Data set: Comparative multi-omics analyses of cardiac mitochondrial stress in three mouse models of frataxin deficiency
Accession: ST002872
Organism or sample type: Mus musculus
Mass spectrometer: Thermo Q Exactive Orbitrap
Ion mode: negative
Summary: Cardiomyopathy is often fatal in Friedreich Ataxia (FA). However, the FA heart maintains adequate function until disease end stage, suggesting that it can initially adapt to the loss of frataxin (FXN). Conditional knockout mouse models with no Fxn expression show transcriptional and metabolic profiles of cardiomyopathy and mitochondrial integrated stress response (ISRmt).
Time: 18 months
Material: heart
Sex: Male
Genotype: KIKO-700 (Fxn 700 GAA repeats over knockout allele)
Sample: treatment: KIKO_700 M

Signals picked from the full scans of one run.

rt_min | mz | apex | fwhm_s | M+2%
11.14 | 346.073 | 2.3e5 | 12 | -
11.16 | 155.002 | 2.9e5 | 34 | -
11.20 | 89.024 | 8.0e6 | 5 | -
11.20 | 286.060 | 4.1e6 | 16 | 5
11.20 | 242.080 | 1.5e6 | 13 | -
11.20 | 168.043 | 8.1e5 | 12 | -
11.22 | 134.047 | 1.2e6 | 144 | -
11.24 | 653.139 | 1.1e6 | 11 | 7
11.24 | 130.087 | 4.0e5 | 18 | -
11.28 | 593.144 | 3.5e5 | 10 | 10
11.28 | 115.040 | 2.1e5 | 52 | -
11.30 | 306.076 | 1.7e7 | 15 | 5
11.32 | 112.999 | 3.3e5 | 27 | -
11.35 | 613.160 | 3.6e5 | 11 | 9
11.35 | 328.058 | 3.5e5 | 15 | 4
11.37 | 431.091 | 1.9e5 | 13 | -
11.39 | 131.035 | 2.8e5 | 28 | -
11.41 | 324.094 | 7.5e5 | 13 | -
11.41 | 175.025 | 3.5e5 | 12 | -
11.41 | 267.066 | 1.9e5 | 21 | -
11.45 | 89.024 | 8.5e6 | 16 | -
11.45 | 116.072 | 3.5e5 | 366 | -
11.45 | 155.002 | 3.3e5 | 15 | -
11.45 | 145.999 | 1.8e5 | 6 | -
11.47 | 146.091 | 2.1e5 | 12 | -
11.47 | 245.971 | 1.7e5 | 16 | -
11.49 | 147.049 | 5.0e6 | 12 | 1
11.49 | 196.028 | 1.9e6 | 12 | 4
11.49 | 168.027 | 2.1e5 | 16 | -
11.51 | 146.046 | 8.6e7 | 12 | 1
11.51 | 102.056 | 2.2e6 | 11 | -
11.53 | 128.035 | 1.1e7 | 82 | 1
11.53 | 286.060 | 6.3e6 | 12 | 4
11.53 | 315.081 | 1.1e6 | 12 | 2
11.53 | 166.018 | 4.7e5 | 12 | -
11.53 | 130.087 | 3.9e5 | 36 | -
11.53 | 308.099 | 3.8e5 | 10 | -
11.53 | 122.025 | 2.5e5 | 26 | -
11.53 | 337.063 | 2.1e5 | 13 | -
11.55 | 129.019 | 9.3e5 | 35 | -
11.55 | 682.127 | 2.3e5 | 15 | -
11.59 | 116.035 | 5.4e5 | 30 | -
11.59 | 272.054 | 3.8e5 | 12 | -
11.61 | 382.550 | 1.1e6 | 16 | -
11.61 | 766.107 | 2.1e5 | 16 | 10
11.61 | 229.083 | 2.0e5 | 16 | -
11.61 | 252.055 | 1.9e5 | 12 | -
11.63 | 126.031 | 4.6e5 | 98 | -
11.63 | 301.065 | 3.6e5 | 7 | -
11.65 | 165.019 | 1.3e6 | 16 | -
11.65 | 547.121 | 3.7e5 | 12 | -
11.65 | 155.002 | 2.8e5 | 14 | -
11.65 | 218.067 | 1.9e5 | 14 | -
11.69 | 620.137 | 1.9e5 | 10 | -
11.71 | 115.004 | 5.9e5 | 15 | -
11.71 | 253.050 | 5.4e5 | 14 | 4
11.71 | 122.025 | 2.4e5 | 20 | -
11.73 | 132.030 | 4.2e7 | 15 | 1
11.73 | 133.033 | 1.9e6 | 15 | 1
11.73 | 88.040 | 1.0e6 | 41 | -
11.78 | 287.050 | 1.0e6 | 13 | -
11.78 | 231.062 | 1.7e5 | 14 | -
11.80 | 142.051 | 2.0e5 | 533 | -
11.84 | 151.015 | 1.1e6 | 43 | -
11.84 | 188.056 | 2.8e5 | 13 | 6
11.84 | 155.002 | 2.8e5 | 8 | -
11.84 | 105.960 | 1.7e5 | 91 | -
11.86 | 89.024 | 7.4e6 | 15 | -
11.86 | 145.051 | 1.8e5 | 18 | -
11.88 | 308.099 | 4.1e5 | 10 | -
11.88 | 161.045 | 3.5e5 | 11 | -
11.90 | 179.056 | 1.5e6 | 16 | -
11.90 | 103.040 | 3.2e5 | 117 | -
11.90 | 215.033 | 2.1e5 | 8 | -
11.90 | 382.101 | 2.0e5 | 9 | -
11.90 | 200.056 | 1.9e5 | 10 | -
11.90 | 324.087 | 1.8e5 | 8 | -
11.90 | 204.051 | 1.7e5 | 9 | -
11.92 | 239.077 | 2.3e6 | 18 | -
11.92 | 75.009 | 6.9e5 | 91 | -
11.92 | 304.044 | 5.3e5 | 5 | -
11.97 | 119.035 | 2.6e6 | 172 | -
11.97 | 402.987 | 3.1e5 | 13 | -
11.99 | 89.024 | 7.3e6 | 5 | -
11.99 | 270.932 | 7.0e5 | 15 | -
11.99 | 175.025 | 5.4e5 | 16 | -
12.01 | 365.002 | 3.0e5 | 16 | -
12.03 | 343.020 | 1.4e7 | 13 | 3
12.03 | 515.033 | 9.2e5 | 10 | 4
12.03 | 401.025 | 6.8e5 | 11 | 3
12.03 | 537.016 | 2.8e5 | 13 | -
12.03 | 253.009 | 2.7e5 | 19 | -
12.03 | 312.026 | 2.2e5 | 14 | -
12.03 | 347.038 | 2.2e5 | 13 | -
12.05 | 171.006 | 2.9e7 | 14 | 1
12.05 | 140.012 | 2.0e6 | 16 | -
12.05 | 229.012 | 1.1e6 | 14 | -
12.05 | 78.959 | 4.0e5 | 20 | -
12.07 | 129.039 | 3.3e5 | 138 | -
12.07 | 131.035 | 3.2e5 | 356 | -
